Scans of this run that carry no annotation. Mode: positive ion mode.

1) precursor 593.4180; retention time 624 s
mz,intensity
593.4175,100
337.1685,29
338.1749,7
591.4366,7
309.2090,6
325.2015,5
339.1831,5
339.2204,4
591.4887,4
341.1994,4
590.4368,4
147.0954,3
353.1990,3
340.1836,3
323.1875,2
205.1412,2
590.4782,2
326.1989,2
297.1725,2
310.2115,2
121.0767,2
307.1898,2

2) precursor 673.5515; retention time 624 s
mz,intensity
673.5500,100
417.3037,56
670.5041,22
671.5057,20
418.3034,12
558.3762,5
310.2627,4
179.0590,3
374.2647,3
446.2466,3
419.3086,2

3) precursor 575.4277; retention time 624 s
mz,intensity
573.4148,100
575.4260,49
573.4823,33
317.1642,28
323.1897,22
572.4911,14
463.3001,11
320.2458,7
159.0962,5
317.2360,5
318.1655,5
464.2980,5
109.0761,4

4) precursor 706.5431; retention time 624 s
mz,intensity
706.5420,100
438.2968,27
642.5438,24
374.2960,12
643.5473,10
439.3000,7
449.2617,6
447.2427,5
375.2968,4
644.5522,3
704.5037,3
703.4983,3
703.5616,2
450.2653,2
451.3120,2
704.5526,2
152.0448,2
440.3065,2
571.5029,1
454.2963,1
553.4656,1
448.2507,1

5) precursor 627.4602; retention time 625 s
mz,intensity
371.2117,100
372.2145,24
627.4608,19
625.4770,5
373.2209,5

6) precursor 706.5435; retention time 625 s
mz,intensity
706.5414,100
642.5447,28
438.2956,27
449.2629,17
643.5466,12
374.2945,10
447.2464,7
439.3011,7
703.5659,6
703.4977,4
450.2654,4
704.5496,3
644.5528,3
375.2993,2
440.3014,2
376.3119,2
571.5010,2
572.5032,2
291.2193,2
551.3259,1
448.2623,1
641.5146,1

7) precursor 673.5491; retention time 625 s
mz,intensity
673.5471,100
417.3035,42
671.4893,24
418.3085,10
563.3555,7
670.5096,6
381.3451,3
310.2657,3
101.0432,2
415.2383,2
451.2318,2
179.0596,2
107.0599,2

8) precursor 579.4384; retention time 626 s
mz,intensity
579.4374,100
577.4215,85
323.1877,41
325.2030,34
327.2193,22
576.4333,14
577.4761,12
324.1916,9
321.1727,8
262.2396,6
326.2081,6
576.4884,6
320.2457,6
327.1870,5
81.0403,5
119.0609,5
145.0802,4
564.5316,4
121.0756,4
133.0778,4
280.2512,4
171.0964,4

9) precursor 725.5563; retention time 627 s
mz,intensity
725.5569,100
469.3105,40
470.3127,10
723.5594,4
722.5659,4
593.5167,3
337.2647,2
723.5056,2
471.3174,2

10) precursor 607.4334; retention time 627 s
mz,intensity
351.1844,100
607.4319,49
353.2004,36
352.1886,23
604.4988,19
355.2172,17
605.4667,8
147.0953,8
145.0791,6
354.2043,6
181.0814,5
195.0978,5
157.0784,5
171.0970,4
173.1127,4
119.0598,4

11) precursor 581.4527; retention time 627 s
mz,intensity
581.4523,100
579.4384,56
325.2037,28
578.5107,22
323.1914,15
579.5159,12
327.2193,12
324.1904,8
578.4284,5
262.2368,5
564.5322,5
327.1805,5
329.2366,4
474.3083,4
133.0782,4
121.0765,4
119.0596,3
298.2635,3
209.1114,3
328.2225,3
306.2660,3
107.0591,3

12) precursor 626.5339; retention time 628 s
mz,intensity
626.5344,100
623.0319,45
306.2684,42
623.4661,33
624.5195,27
371.2148,26
108.0216,22
370.2701,19
624.0336,18
624.4742,15
84.9998,15
373.2246,14
563.4417,12
307.2712,11
565.4576,11
311.2076,8
367.2495,8
369.2312,8
541.0023,6
371.2705,5
352.2544,5
144.0776,5

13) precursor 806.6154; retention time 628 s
mz,intensity
806.6160,100
184.0541,2
803.6254,1
804.6088,1

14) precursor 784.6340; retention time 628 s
mz,intensity
276.2567,100
586.5547,31
328.3122,23
277.2596,21
259.2286,18
587.5579,17
604.5651,17
424.3727,14
766.6214,12
588.5673,10
294.2680,9
605.5708,9
767.6273,5
406.3604,5
394.3640,4
425.3747,4
366.3307,4

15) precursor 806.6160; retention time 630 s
mz,intensity
806.6152,100
184.0539,1
803.6156,1
804.6310,1
496.3242,1

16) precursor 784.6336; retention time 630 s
mz,intensity
276.2562,100
586.5546,29
277.2596,23
328.3116,21
259.2278,20
604.5653,18
424.3726,15
294.2679,14
587.5574,14
588.5641,11
766.6238,10
605.5647,8
767.6207,7
406.3615,5
425.3747,5
394.3601,5
329.3135,4

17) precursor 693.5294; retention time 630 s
mz,intensity
693.5303,100
630.5425,4
411.2662,4
438.2954,4
374.2989,3
436.2797,3
631.5458,2
317.2385,1
691.5241,1
124.0179,1
439.3071,1
690.5372,1
691.4698,1
376.3071,1
412.2767,1
152.0459,1
335.2475,1
632.5547,1
437.2905,1
126.0133,1
375.3045,1
434.2624,1

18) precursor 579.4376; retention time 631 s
mz,intensity
323.1878,100
579.4373,69
324.1921,22
577.4234,13
325.2020,11

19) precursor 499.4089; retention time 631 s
mz,intensity
499.4094,100
243.1578,16
244.1603,4
497.3799,2
241.1412,2
245.1744,2
209.0611,1
197.0612,1
135.0950,1
261.1683,1
239.0335,1
147.0946,1
181.0645,1
497.2649,1

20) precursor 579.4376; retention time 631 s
mz,intensity
323.1882,100
579.4368,61
324.1910,23
325.2015,8

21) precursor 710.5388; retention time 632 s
mz,intensity
710.5386,100
454.2924,56
455.2958,13
456.2928,4
707.5472,4
708.5543,3

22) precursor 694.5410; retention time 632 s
mz,intensity
694.5421,100
630.5427,24
438.2972,18
374.2944,13
631.5491,11
152.0461,5
439.2983,5
375.2971,4
692.5236,4
376.3063,3
411.2643,2
436.2852,2
545.4879,2
632.5544,2
440.3054,2
236.1465,2
691.5131,1
546.4890,1
347.2172,1
317.2345,1

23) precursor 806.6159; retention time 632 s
mz,intensity
806.6161,100
184.0549,6
803.6264,5
804.5915,2
804.6275,2
802.6210,1
339.1844,1
181.0671,1
739.5814,1
111.0911,1
147.0954,1
496.3301,1
105.0442,1
553.3735,1
414.2978,1
90.9507,1
145.0783,1
673.5112,1
253.0957,1
740.5787,1
403.2494,1
803.5054,1

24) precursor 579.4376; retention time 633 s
mz,intensity
323.1884,100
579.4377,51
324.1917,22
325.2031,15

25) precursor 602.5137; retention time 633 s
mz,intensity
599.4661,100
600.4668,51
345.2299,20
343.2164,16
303.2170,10
199.1300,10
255.1966,10
301.2032,10
159.0950,9
147.0953,9
133.0783,7
203.0906,7
179.1242,7
157.0788,6
161.1113,6
119.0613,6
175.1284,6
346.2379,6
95.0561,6
107.0599,6
145.0777,6
187.1308,5

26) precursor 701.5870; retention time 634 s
mz,intensity
447.2458,100
311.2631,53
97.0737,49
409.3743,46
698.5435,43
255.1967,40
161.1124,38
173.0010,38
203.1626,36
147.0934,36
699.5220,34
448.2458,29
201.1466,27
135.0922,26
149.1094,24
95.0568,23
312.2642,22
297.2441,21
215.1642,20
163.1273,19
444.3156,19
553.4522,19

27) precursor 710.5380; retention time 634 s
mz,intensity
710.5397,100
454.2928,51
707.5482,35
708.5571,20
708.5101,17
455.2972,16
708.6054,12
428.3705,10
355.2158,8
495.2619,8
643.5438,8
607.3939,8
344.2813,7
135.0945,7
496.2664,7
452.3225,7
551.3286,7
641.5090,6
642.5239,6
708.1784,6
560.4877,6
644.5407,5

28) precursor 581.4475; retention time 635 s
mz,intensity
579.4376,100
323.1883,84
325.2036,81
326.2069,24
324.1909,17
327.2181,7

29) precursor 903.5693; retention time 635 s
mz,intensity
903.5682,100
625.2649,100
626.2698,46
538.2554,35
885.5587,31
565.2433,29
607.2542,21
537.2484,18
886.5651,18
581.2754,13
539.2573,12
566.2494,11
503.2429,11
627.2725,10
624.2584,9
521.2531,7
608.2569,6
887.5665,6
582.2762,5
606.2443,5
623.2852,5
504.2438,4

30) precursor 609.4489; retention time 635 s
mz,intensity
609.4481,100
353.2010,41
607.4335,27
354.2032,10
351.1837,9
355.2151,7
325.2041,3
352.1872,2
357.2296,2
133.0789,2
183.0970,2

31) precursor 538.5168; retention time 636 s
mz,intensity
264.2555,100
282.2679,25
265.2584,24
536.6110,8
252.2536,8
535.4107,7
536.4138,5
283.2716,5

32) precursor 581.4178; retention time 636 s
mz,intensity
581.4169,100
325.2036,19
579.4388,8
323.1875,5
326.2074,5
327.2186,1
324.1920,1

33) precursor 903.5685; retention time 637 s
mz,intensity
625.2659,100
903.5683,98
626.2700,43
538.2551,38
565.2425,33
885.5569,31
537.2469,20
607.2540,19
886.5624,18
539.2574,13
566.2470,13
581.2767,11
503.2396,11
624.2584,10
608.2558,9
521.2527,9
627.2734,7
606.2474,6
582.2755,5
504.2435,5
887.5656,4
799.5564,4

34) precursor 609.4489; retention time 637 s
mz,intensity
609.4487,100
353.2001,86
607.4324,39
354.2033,19
355.2144,16
357.2325,5
351.1848,4
147.0939,4
326.2016,3

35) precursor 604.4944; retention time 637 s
mz,intensity
601.4791,100
602.4826,55
345.2309,28
353.1989,10
601.5538,9
346.2342,8
604.4950,5

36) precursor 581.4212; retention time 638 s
mz,intensity
581.4202,100
323.1879,85
325.2038,53
579.4384,37
324.1896,16
326.2096,12
327.2177,10
328.2195,5
579.3392,4
578.6580,4

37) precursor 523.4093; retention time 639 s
mz,intensity
523.4102,100
267.1603,19
268.1617,9
296.3187,6
119.0618,5
521.3188,3
215.1259,3
221.0988,3
268.1924,3
145.0780,3
211.1344,3
264.2611,3
279.1489,3
363.1816,3
293.1526,3
131.0610,2
175.1233,2
237.0971,2
249.1372,2
506.5667,2
393.1365,2
144.0637,2

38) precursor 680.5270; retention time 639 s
mz,intensity
680.5275,100
616.5264,39
424.2812,34
677.5336,17
360.2811,16
617.5319,15
425.2811,8
678.5407,7
362.2978,6
361.2896,5
613.5367,4
423.3027,4
426.2851,3
422.3009,3
427.2770,2
618.5237,2
353.2018,2
678.4572,2
149.1080,2
358.2976,2
275.1082,2
665.4920,2

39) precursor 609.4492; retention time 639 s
mz,intensity
353.1992,100
609.4488,27
354.2032,24
607.4333,22
355.2126,9
351.1835,6
325.2022,4

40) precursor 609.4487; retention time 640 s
mz,intensity
353.1999,100
354.2029,27
609.4493,24
607.4329,23
355.2104,7
351.1847,5

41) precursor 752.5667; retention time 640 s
mz,intensity
752.5752,100
361.2656,33
362.2682,11
392.2855,9
469.3123,5
203.1636,4
307.2893,4
119.0604,3
269.2135,3
694.5380,3
611.5338,2
133.0772,2
95.0574,2
294.3037,2
750.5654,2
612.5396,2
749.5748,2
393.2844,2
157.0829,2
105.0437,2
709.5220,2
497.3593,2

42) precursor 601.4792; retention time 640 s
mz,intensity
601.4791,100
345.2318,27
599.4667,11
598.4526,6
346.2365,5
343.2146,3
179.1236,2
109.0757,2
301.2029,1
255.1936,1
185.1122,1

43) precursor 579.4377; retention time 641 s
mz,intensity
323.1880,100
324.1907,25
579.4373,10
325.1981,6

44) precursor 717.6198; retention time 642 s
mz,intensity
352.3128,100
416.3130,97
417.3164,27
353.3160,25
108.0214,23
398.3028,8
418.3132,6
334.3011,4

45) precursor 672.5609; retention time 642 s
mz,intensity
352.3128,100
416.3138,42
353.3160,24
108.0217,21
417.3171,11
398.3018,6
334.3012,6
90.0088,4

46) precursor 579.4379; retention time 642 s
mz,intensity
323.1876,100
579.4397,30
325.2025,24
324.1923,19
326.2057,7
327.2218,6
173.1112,5
576.4962,5
576.4480,5
577.4253,4

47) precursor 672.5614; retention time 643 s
mz,intensity
352.3126,100
416.3133,36
353.3159,26
108.0217,20
417.3161,10
334.3021,7
398.3024,5

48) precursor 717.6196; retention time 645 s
mz,intensity
352.3130,100
416.3123,90
417.3159,28
353.3155,24
108.0216,23
398.3033,9
418.3109,6

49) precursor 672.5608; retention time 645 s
mz,intensity
352.3120,100
416.3130,36
353.3154,27
108.0212,25
417.3148,11
334.3002,8
422.2998,7
612.5321,6
669.5450,6
670.5363,4

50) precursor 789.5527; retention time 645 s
mz,intensity
789.5522,100
279.0743,30
786.5951,30
297.0847,18
787.5980,17
729.5343,9
677.4211,6
251.0753,5
261.0629,5
617.4073,4
785.5833,4
233.0663,4
280.0765,4
499.3572,3
730.5361,3
674.4673,2
678.4370,2
731.5363,2
353.1571,2
298.0913,2
223.0838,2
409.2149,2

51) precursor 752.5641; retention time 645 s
mz,intensity
361.2664,100
392.2851,33
362.2679,33
694.5469,14
294.3052,11
203.1632,10
119.0602,9
749.5859,9
269.2141,9
133.0783,8
307.2867,7
137.1093,7
135.0926,6
393.2828,6
308.2916,5
611.5404,5
321.3015,5
499.3268,5
129.0303,5
81.0421,5
750.5768,5
287.2292,4

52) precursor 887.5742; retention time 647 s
mz,intensity
591.2595,100
609.2701,48
592.2631,39
887.5731,31
610.2736,18
608.2630,17
885.5601,17
869.5635,11
531.2374,10
593.2654,8
559.2338,8
870.5679,8
549.2480,6
607.2536,6
532.2399,4

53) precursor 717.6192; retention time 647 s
mz,intensity
352.3127,100
416.3133,83
417.3182,29
353.3153,27
108.0215,24
714.5734,13
715.5363,12
398.3040,8
714.5274,8
428.3675,7
418.3167,7
334.3015,5
369.3440,4

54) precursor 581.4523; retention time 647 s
mz,intensity
581.4527,100
327.2187,60
266.2716,59
308.2824,41
579.4353,28
326.2944,19
323.1852,19
564.5307,16
325.2021,16
267.2773,16
328.2253,13
264.2568,10
300.2806,9
546.5240,8
309.2894,8
565.5297,8
284.2829,7
282.2719,6
566.5463,6
147.0961,6
159.0941,5
97.0738,5

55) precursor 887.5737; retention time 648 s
mz,intensity
591.2597,100
609.2702,50
592.2629,43
887.5726,29
610.2736,18
885.5582,16
608.2625,16
531.2378,12
869.5610,11
593.2660,9
559.2336,8
607.2535,8
549.2482,8
870.5655,6
532.2394,5
611.2786,4

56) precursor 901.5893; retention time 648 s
mz,intensity
591.2593,100
592.2631,39
901.5883,31
623.2865,29
869.5632,17
624.2911,12
870.5658,11
563.2633,11
622.2781,10
531.2360,10
559.2332,9
593.2659,8
564.2689,5

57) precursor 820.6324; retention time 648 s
mz,intensity
820.6328,100
818.6061,2
759.5413,1
184.0547,1
753.5522,1
817.6077,1
817.6489,1
760.5305,1
496.3189,1

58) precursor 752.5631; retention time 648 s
mz,intensity
361.2649,100
362.2682,30
392.2850,28
307.2888,12
611.5389,10
203.1648,10
269.2145,9
294.3058,8
133.0765,7
129.0307,7
497.3034,6
612.5411,6
393.2865,6
135.0925,6
171.0972,6
105.0429,5
119.0612,5
91.0247,5
749.6072,5
145.0786,5
121.0763,4
147.0966,4

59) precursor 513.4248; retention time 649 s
mz,intensity
513.4251,100
283.2520,22
256.2525,10
356.3775,5
511.4090,4
511.4547,4
284.2517,3
257.2522,3
226.1990,3
511.2214,3
83.0573,2
230.2362,2
373.1905,2
311.2834,2
181.0620,2
281.1783,2
147.0930,2

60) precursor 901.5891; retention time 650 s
mz,intensity
591.2587,100
592.2618,35
901.5888,30
623.2847,29
869.5584,15
531.2357,13
563.2617,12
624.2883,11
870.5635,10
593.2645,10
559.2336,8
622.2765,7
625.2798,6
564.2653,5
532.2397,5
560.2354,4

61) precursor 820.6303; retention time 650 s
mz,intensity
820.6309,100
818.6174,2
759.5329,2
817.6072,1
817.6713,1
184.0524,1
818.7146,1
496.3234,1
760.5457,1

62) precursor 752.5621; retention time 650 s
mz,intensity
361.2652,100
362.2699,27
392.2847,23
307.2907,14
294.3025,11
749.6047,11
203.1621,9
611.5398,9
749.5531,7
133.0786,7
131.0641,6
109.0752,6
121.0767,6
171.0969,5
612.5454,5
97.0367,5
393.2863,5
363.2756,5
95.0568,5
129.0313,4
308.2939,4
161.1114,4

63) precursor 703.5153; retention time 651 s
mz,intensity
703.5145,100
591.3854,13
592.3889,5
479.2615,5
701.5548,2
700.5467,1
322.1561,1
304.1423,1
286.1296,1
350.1506,1
593.3917,1
462.2790,1
480.2623,1
311.2630,1
647.4437,1
276.1499,1
444.2900,1
305.1447,1

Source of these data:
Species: Sarcophyton glaucum
Instrument: maXis
Latitude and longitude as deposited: 6.98 N, 134.22 E
Extract: dichloromethane-methanol (1:1)
Strain: S. glaucum clade F
Material: soft coral crude extract
Method: C18 reverse phase, ESI positive, maXis
Setting: Peleliu
Study: Sarcophyton coral samples from Palau
MassIVE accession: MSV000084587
